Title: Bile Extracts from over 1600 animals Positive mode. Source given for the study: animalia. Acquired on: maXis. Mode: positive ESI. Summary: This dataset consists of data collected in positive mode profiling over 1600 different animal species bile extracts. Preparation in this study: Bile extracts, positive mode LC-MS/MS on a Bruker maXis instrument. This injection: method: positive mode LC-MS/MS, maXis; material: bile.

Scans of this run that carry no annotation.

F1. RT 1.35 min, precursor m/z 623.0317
intense (> 50 %) | 540.0064,623.0329
moderate (10–50 %) | 331.9517,393.9708,413.9753,415.9720,455.9880,475.9933,477.9900,541.0084,558.0165
faint (≤ 10 %) | 289.9451,351.9595,457.9811

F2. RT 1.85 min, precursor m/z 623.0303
intense (> 50 %) | 540.0060,623.0325
moderate (10–50 %) | 331.9543,393.9690,413.9792,415.9739,455.9860,475.9920,477.9883,541.0067,558.0167
faint (≤ 10 %) | 289.9468,351.9615,353.9517

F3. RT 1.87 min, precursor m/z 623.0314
intense (> 50 %) | 540.0065,623.0320
moderate (10–50 %) | 289.9423,331.9533,351.9587,393.9711,413.9764,415.9705,455.9867,475.9935,477.9876,541.0108,558.0156
faint (≤ 10 %) | 457.9805

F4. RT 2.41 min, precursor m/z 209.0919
intense (> 50 %) | 120.0829
moderate (10–50 %) | 103.0578,121.0849
faint (≤ 10 %) | 109.0652,123.0297,149.0574

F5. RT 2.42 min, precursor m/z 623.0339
intense (> 50 %) | 540.0058,623.0334
moderate (10–50 %) | 331.9519,393.9719,413.9766,415.9728,455.9862,475.9922,477.9890,541.0085,558.0170
faint (≤ 10 %) | 289.9442,351.9619,457.9804

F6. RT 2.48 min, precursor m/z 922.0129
intense (> 50 %) | 922.0145
moderate (10–50 %) | 301.0706
faint (≤ 10 %) | 206.0762,281.0446,300.9980,302.0741,303.0653,323.0631,425.0675,599.1362,677.9651,714.2275,789.9821

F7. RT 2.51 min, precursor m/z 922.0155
intense (> 50 %) | 922.0212
moderate (10–50 %) | 301.0718
faint (≤ 10 %) | 153.0419,253.0812,279.0957,302.0719,310.0930,437.0353,487.1436,504.5227,677.9796,789.9922

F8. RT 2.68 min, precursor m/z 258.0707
intense (> 50 %) | 165.0562
moderate (10–50 %) | 133.0638,181.0326,258.0714
faint (≤ 10 %) | 106.0519,144.0939,148.0504,149.0632,165.0059,166.0622,167.0622,182.0252,229.1065,256.1114

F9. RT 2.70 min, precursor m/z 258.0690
intense (> 50 %) | 165.0568
moderate (10–50 %) | 133.0683,138.0541,149.0597,166.0627,181.0306,183.0314
faint (≤ 10 %) | 109.0701,121.0676,127.0519,140.0445,148.0551,182.0493,197.1316

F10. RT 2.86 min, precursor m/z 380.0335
intense (> 50 %) | 348.0085
moderate (10–50 %) | 266.0420,349.0162
faint (≤ 10 %) | 130.0698,142.1221,147.0956,159.0359,173.1171,208.0655,231.0699,267.0403,282.0144,349.9867,350.0199

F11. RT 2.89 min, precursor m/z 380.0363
intense (> 50 %) | 348.0070
moderate (10–50 %) | 349.0132,350.0061
faint (≤ 10 %) | 136.0756,190.0700,199.1066,220.1127,234.0682,239.0504,266.0344,267.0428,347.8841,347.9291,380.0320

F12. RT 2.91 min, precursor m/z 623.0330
intense (> 50 %) | 540.0084,623.0328
moderate (10–50 %) | 331.9535,393.9693,413.9767,415.9736,455.9883,475.9933,477.9894,541.0101,558.0169
faint (≤ 10 %) | 289.9436,351.9593,457.9792

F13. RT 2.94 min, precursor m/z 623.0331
intense (> 50 %) | 540.0066,623.0323
moderate (10–50 %) | 331.9511,393.9691,413.9781,415.9678,455.9883,457.9822,475.9920,477.9914,541.0096,558.0165
faint (≤ 10 %) | 289.9416,351.9591

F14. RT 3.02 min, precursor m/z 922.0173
intense (> 50 %) | 922.0146
faint (≤ 10 %) | 399.1527,408.2030,422.2338,454.9613,559.3386,569.3154,582.1705,604.1921,606.3222,626.2097,677.9849,789.9596,790.0078

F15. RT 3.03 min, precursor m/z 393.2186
intense (> 50 %) | 282.0323
moderate (10–50 %) | 237.9714,266.0384
faint (≤ 10 %) | 114.0873,190.0585,191.0309,191.0760,249.0562,254.0388,265.0330,269.9981,297.0569,345.9838,378.0262

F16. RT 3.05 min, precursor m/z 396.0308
intense (> 50 %) | 282.0331
moderate (10–50 %) | 237.9715,266.0377,269.9995,283.0381,314.0623,345.9947
faint (≤ 10 %) | 190.0625,206.0527,223.0565,251.9887,254.0384,281.0286,378.0126

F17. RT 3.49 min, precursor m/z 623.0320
intense (> 50 %) | 540.0065,623.0305
moderate (10–50 %) | 393.9695,413.9741,415.9726,455.9904,475.9929,477.9899,541.0118,558.0141
faint (≤ 10 %) | 289.9458,331.9565,351.9617,478.9899

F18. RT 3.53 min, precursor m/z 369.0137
intense (> 50 %) | 250.9419,339.2176
moderate (10–50 %) | 120.9818,136.9980,236.9657,270.9868,290.9785,307.9942,353.9109,357.2360

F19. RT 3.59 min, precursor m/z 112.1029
intense (> 50 %) | 98.0868
moderate (10–50 %) | 97.0852,98.0651,99.0898,107.0663

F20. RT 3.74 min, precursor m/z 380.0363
intense (> 50 %) | 266.0381
moderate (10–50 %) | 196.0242,238.0464,267.0378,270.0341,298.0279,302.0555,330.0502
faint (≤ 10 %) | 223.0262,239.0483,265.9738,282.0241,298.0724,348.0135

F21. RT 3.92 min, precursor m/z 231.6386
intense (> 50 %) | 126.0244
moderate (10–50 %) | 107.0885,108.0155,117.0738,119.0901,145.1035,157.1017,173.1353,183.1193,185.1327,197.1379,199.1493,201.1642,213.1634

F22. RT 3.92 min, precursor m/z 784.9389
intense (> 50 %) | 462.2660,538.2805
moderate (10–50 %) | 337.2473,463.2685,480.2776,481.2794,498.2880,502.2604,520.2684,539.2869,540.2802
faint (≤ 10 %) | 464.2685,499.2886,516.3000

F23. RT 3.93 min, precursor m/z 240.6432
intense (> 50 %) | 126.0240
moderate (10–50 %) | 143.0877,145.1050,147.1212,157.1043,159.1190,171.1218,185.1302,199.1455,211.1483,213.1640,225.1644,227.1807,237.1597

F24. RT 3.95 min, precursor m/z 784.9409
intense (> 50 %) | 462.2657,538.2795
moderate (10–50 %) | 337.2491,463.2692,480.2759,498.2896,520.2674,539.2811
faint (≤ 10 %) | 413.2651,481.2842,502.2647,516.2982,521.2780,540.2774

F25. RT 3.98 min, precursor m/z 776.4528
intense (> 50 %) | 462.2656
moderate (10–50 %) | 337.2510,463.2686,480.2762,481.2797,498.2863
faint (≤ 10 %) | 319.2417,338.2545,464.2666,482.2762,499.2897,500.2882,516.2968,517.3021

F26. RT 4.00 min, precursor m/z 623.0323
intense (> 50 %) | 540.0050,623.0309
moderate (10–50 %) | 331.9525,393.9699,413.9771,415.9702,455.9839,475.9948,477.9888,541.0079,558.0167
faint (≤ 10 %) | 289.9445,351.9594,457.9805

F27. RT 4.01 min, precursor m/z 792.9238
intense (> 50 %) | 462.2650
moderate (10–50 %) | 337.2538,463.2675,480.2763,481.2836,498.2816,500.2226
faint (≤ 10 %) | 259.1445,319.2369,338.2478,464.2677,516.2975,538.2753,554.2435

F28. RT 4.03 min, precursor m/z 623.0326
intense (> 50 %) | 540.0058,623.0309
moderate (10–50 %) | 331.9513,393.9683,413.9761,415.9721,455.9869,475.9936,477.9907,541.0084,558.0172
faint (≤ 10 %) | 289.9404,351.9592,457.9807

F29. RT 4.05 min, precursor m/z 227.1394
intense (> 50 %) | 97.0316,157.0623
moderate (10–50 %) | 114.0569,129.0669
faint (≤ 10 %) | 96.0489,96.9970,98.0372,107.0545,124.0768,158.0665,168.1279,184.1057,199.1089,225.1552

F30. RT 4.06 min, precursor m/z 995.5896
intense (> 50 %) | 462.2672
moderate (10–50 %) | 337.2534,444.2744,463.2712,480.2799,481.2882,498.2846
faint (≤ 10 %) | 335.2360,410.2665,426.2607,428.2762,446.2889,464.2751,516.2974
